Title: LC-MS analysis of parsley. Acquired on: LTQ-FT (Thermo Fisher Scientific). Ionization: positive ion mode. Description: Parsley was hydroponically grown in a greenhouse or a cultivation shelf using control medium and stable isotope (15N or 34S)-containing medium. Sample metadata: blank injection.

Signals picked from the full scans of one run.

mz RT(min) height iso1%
1105.7720 58.39 4.3e3 -
614.3576 58.50 8.8e3 -
552.9232 58.50 8.4e3 -
614.3442 58.58 9.9e3 -
552.9117 58.58 9.3e3 -
691.1356 58.58 7.7e3 -
502.6472 58.58 5.3e3 -
789.8639 58.58 4.3e3 -
394.9410 58.58 4.0e3 -
614.3275 58.65 1.1e4 -
324.2068 58.69 1.3e4 -
691.1158 58.72 9.2e3 -
614.3093 58.76 1.1e4 -
552.8802 58.76 9.6e3 -
691.0955 58.76 8.8e3 -
502.6207 58.76 6.7e3 -
789.8209 58.76 5.2e3 -
552.8706 58.80 8.5e3 -
502.6114 58.80 4.9e3 -
789.8386 58.83 5.5e3 -
552.9218 58.95 7.3e3 -
502.6586 58.95 4.7e3 -
614.3442 59.06 9.9e3 -
691.1292 59.06 9.7e3 -
552.9115 59.06 9.0e3 -
502.6471 59.06 6.4e3 -
789.8581 59.10 5.1e3 -
921.4955 59.13 4.1e3 -
1105.7846 59.13 4.1e3 -
552.9053 59.25 1.1e4 -
502.6424 59.25 7.4e3 -
394.9363 59.25 5.1e3 -
425.3175 59.25 4.1e3 -
249.2058 59.28 4.2e3 -
518.0906 59.28 3.9e3 -
198.1851 59.32 5.1e3 -
394.9216 59.32 4.3e3 -
691.1032 59.36 9.4e3 -
1105.7389 59.36 4.6e3 -
614.3015 59.43 8.0e3 -
552.8729 59.43 6.5e3 -
691.0897 59.43 6.3e3 -
502.6146 59.43 4.4e3 -
552.8849 59.51 9.4e3 -
789.8271 59.51 6.0e3 -
614.3144 59.54 1.1e4 -
502.6235 59.54 6.5e3 -
921.4605 59.54 4.0e3 -
691.1122 59.65 7.8e3 -
552.9206 59.65 4.0e3 -
502.6416 59.69 6.0e3 -
1105.7716 59.77 4.2e3 -
614.3108 59.84 1.1e4 -
249.2059 59.88 4.1e3 -
391.2840 59.92 5.9e3 -
552.8780 59.92 5.8e3 -
614.3191 59.95 1.1e4 -
502.6288 59.95 6.3e3 -
394.9261 59.99 4.1e3 -
614.3281 60.17 1.0e4 -
552.8933 60.17 9.1e3 -
502.6336 60.17 6.4e3 -
789.8124 60.25 5.0e3 -
1105.7573 60.29 4.4e3 -
552.9074 60.40 8.7e3 -
691.1244 60.40 8.0e3 -
341.2504 60.43 4.5e3 -
391.2840 60.47 4.7e3 -
552.9005 60.51 8.5e3 -
324.2068 60.66 1.3e4 -
198.1852 60.70 5.1e3 -
1382.1712 60.74 4.7e3 -
1105.7354 60.74 4.1e3 -
394.9237 60.74 4.1e3 -
691.0867 60.77 9.2e3 -
691.1135 60.84 8.5e3 -
614.3349 60.92 3.9e3 -
343.2661 60.96 3.9e3 -
614.3103 60.99 1.1e4 -
502.6194 60.99 6.8e3 -
789.8185 60.99 5.5e3 -
198.1852 61.07 4.9e3 -
502.5874 61.11 4.1e3 -
691.0711 61.15 8.4e3 -
789.8045 61.18 5.8e3 -
1105.7058 61.18 4.7e3 -
786.4992 61.22 5.4e3 55
552.8791 61.25 5.3e3 -
552.8625 61.29 8.6e3 -
502.6065 61.29 5.8e3 -
341.2503 61.29 4.2e3 33
552.8709 61.37 1.1e4 -
691.0857 61.37 9.3e3 -
502.6122 61.37 7.3e3 -
394.9129 61.37 4.3e3 -
425.2895 61.37 4.1e3 -
614.2859 61.41 6.8e3 -
614.2774 61.44 1.2e4 -
552.8531 61.44 1.1e4 -
502.5954 61.44 6.9e3 -
1105.6752 61.44 4.2e3 -
614.3045 61.48 1.2e4 -
614.3178 61.56 1.1e4 -
552.8871 61.56 1.0e4 -
691.1046 61.56 1.0e4 -
502.6263 61.56 7.1e3 -
789.8297 61.56 5.8e3 -
341.2503 61.59 4.6e3 -
394.9309 61.63 4.6e3 -
425.3098 61.63 3.9e3 -
614.3275 61.71 1.2e4 -
552.8958 61.71 1.1e4 -
691.1158 61.71 1.0e4 -
502.6339 61.71 7.3e3 -
1105.7514 61.71 4.7e3 -
460.7503 61.71 4.4e3 -
394.9265 61.71 4.4e3 -
614.3094 61.78 1.1e4 -
552.8808 61.78 1.1e4 -
502.6204 61.78 6.8e3 -
789.8176 61.78 6.0e3 -
394.9179 61.78 4.8e3 -
327.2711 61.82 4.0e3 -
614.3351 61.93 9.0e3 -
552.9109 61.93 7.5e3 -
1105.7856 61.93 4.2e3 -
502.6390 61.93 4.2e3 -
614.3385 62.11 6.8e3 -
614.3538 62.15 6.3e3 -
480.4919 62.19 4.3e3 -
921.4641 62.19 4.0e3 -
614.3252 62.22 1.2e4 -
502.6321 62.22 7.0e3 -
789.8320 62.22 6.1e3 -
394.9270 62.22 4.6e3 -
552.8925 62.26 1.1e4 -
244.1902 62.26 6.4e3 27
1105.7533 62.26 4.9e3 -
327.2711 62.26 4.2e3 -
324.2068 62.34 1.3e4 22
226.1801 62.34 9.6e3 17
226.1791 62.34 4.6e3 -
614.3111 62.37 1.2e4 -
244.1907 62.37 9.4e3 18
614.3029 62.41 1.3e4 -
691.0927 62.41 1.1e4 -
789.8159 62.41 5.8e3 -
789.8444 62.49 5.5e3 -
1105.7645 62.49 4.3e3 -
691.1225 62.59 4.2e3 -
614.3197 62.63 1.1e4 -
1382.1671 62.63 4.8e3 -
341.2504 62.63 4.6e3 -
691.1111 62.67 1.0e4 -
502.6338 62.67 6.7e3 -
327.2712 62.67 4.4e3 31
368.5999 62.71 4.4e3 -
341.2504 62.78 5.2e3 -
691.0985 62.82 9.6e3 -
425.3009 62.86 3.9e3 -
614.3395 62.89 1.2e4 -
552.9122 62.89 1.0e4 -
502.6479 62.89 7.0e3 -
691.1351 62.93 1.0e4 -
552.9208 62.97 1.1e4 -
502.6563 62.97 6.9e3 -
789.8753 62.97 5.7e3 -
198.1852 62.97 5.1e3 -
394.9441 62.97 3.9e3 -
614.3547 63.00 1.2e4 -
691.1472 63.00 9.5e3 -
614.3466 63.00 9.0e3 -
691.1158 63.04 1.0e4 -
502.6142 63.08 4.3e3 -
1382.1789 63.15 4.8e3 -
1105.7574 63.15 4.6e3 -
552.8931 63.19 1.0e4 -
691.1092 63.19 9.3e3 -
502.6322 63.19 6.6e3 -
789.8342 63.19 5.6e3 -
394.9236 63.19 4.1e3 -
614.3442 63.23 1.0e4 -
502.6436 63.27 6.9e3 -
343.2661 63.27 4.9e3 -
1105.7828 63.27 4.4e3 -
552.8754 63.30 8.8e3 -
394.9139 63.30 4.1e3 -
614.3094 63.34 1.0e4 -
502.6197 63.34 6.7e3 -
789.8214 63.34 6.2e3 -
552.8815 63.41 9.4e3 -
394.9179 63.41 4.2e3 -
327.2712 63.45 4.6e3 -
341.2504 63.49 5.9e3 21
691.1341 63.52 4.6e3 -
198.1844 63.52 4.3e3 -
614.3274 63.56 1.0e4 -
502.6387 63.56 5.7e3 -
789.8472 63.56 4.7e3 -
394.9332 63.56 4.2e3 -
